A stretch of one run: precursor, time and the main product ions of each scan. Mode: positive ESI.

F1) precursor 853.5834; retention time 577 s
- (104.106,12)
- (107.098,6)
- (108.104,6)
- (125.095,6)
- (184.072,39)
- (315.966,6)
- (325.005,6)
- (417.345,6)
- (431.901,6)
- (439.746,6)
- (444.451,6)
- (514.293,6)
- (568.438,6)
- (594.815,6)
- (673.569,6)
- (726.600,6)
- (749.902,9)
- (853.580,999)

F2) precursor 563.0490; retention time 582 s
- (81.100,531)
- (104.106,607)
- (146.050,516)
- (158.079,830)
- (172.024,614)
- (175.792,517)
- (215.823,550)
- (268.115,600)
- (285.146,864)
- (317.805,529)
- (325.254,562)
- (350.190,999)
- (468.848,862)
- (483.321,946)
- (513.976,599)
- (514.333,530)
- (525.561,632)
- (527.343,581)

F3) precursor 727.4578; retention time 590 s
- (727.455,999)
- (727.564,35)
- (727.616,36)

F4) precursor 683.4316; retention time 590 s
- (683.429,999)

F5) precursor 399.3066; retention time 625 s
- (132.065,7)
- (399.308,999)

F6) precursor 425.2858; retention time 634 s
- (425.285,999)

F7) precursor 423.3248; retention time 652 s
- (95.085,48)
- (97.100,56)
- (109.100,45)
- (123.116,42)
- (137.131,44)
- (173.095,100)
- (199.111,201)
- (213.126,43)
- (237.126,105)
- (251.142,55)
- (265.157,101)
- (267.172,55)
- (268.143,64)
- (365.245,62)
- (377.319,50)
- (391.259,50)
- (405.313,508)
- (423.326,999)

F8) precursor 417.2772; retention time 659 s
- (81.069,58)
- (83.085,74)
- (95.084,46)
- (109.100,999)
- (119.084,53)
- (123.115,56)
- (127.111,921)
- (221.094,115)
- (235.110,125)
- (245.131,52)
- (248.117,86)
- (261.126,134)
- (263.141,549)
- (273.160,59)
- (315.170,65)
- (385.247,90)
- (407.995,48)
- (417.273,797)

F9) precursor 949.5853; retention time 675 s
- (265.060,102)
- (331.299,16)
- (335.138,503)
- (405.216,999)
- (475.294,66)

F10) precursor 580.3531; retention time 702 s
- (59.049,56)
- (71.085,42)
- (90.054,35)
- (115.111,17)
- (117.089,20)
- (127.839,16)
- (130.962,17)
- (173.151,31)
- (201.201,17)
- (230.871,16)
- (315.974,17)
- (327.075,99)
- (397.154,412)
- (414.055,23)
- (421.272,16)
- (467.231,974)
- (537.309,999)
- (541.551,19)

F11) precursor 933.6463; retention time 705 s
- (50.940,8)
- (74.024,8)
- (81.983,8)
- (89.087,8)
- (160.962,9)
- (174.843,8)
- (178.961,9)
- (205.873,9)
- (347.084,9)
- (363.362,9)
- (452.402,8)
- (467.200,10)
- (611.642,8)
- (933.643,999)

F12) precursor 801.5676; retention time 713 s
- (302.214,5)
- (563.965,6)
- (801.564,999)

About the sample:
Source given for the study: environmental samples
Instrument: LTQ Orbitrap Elite
This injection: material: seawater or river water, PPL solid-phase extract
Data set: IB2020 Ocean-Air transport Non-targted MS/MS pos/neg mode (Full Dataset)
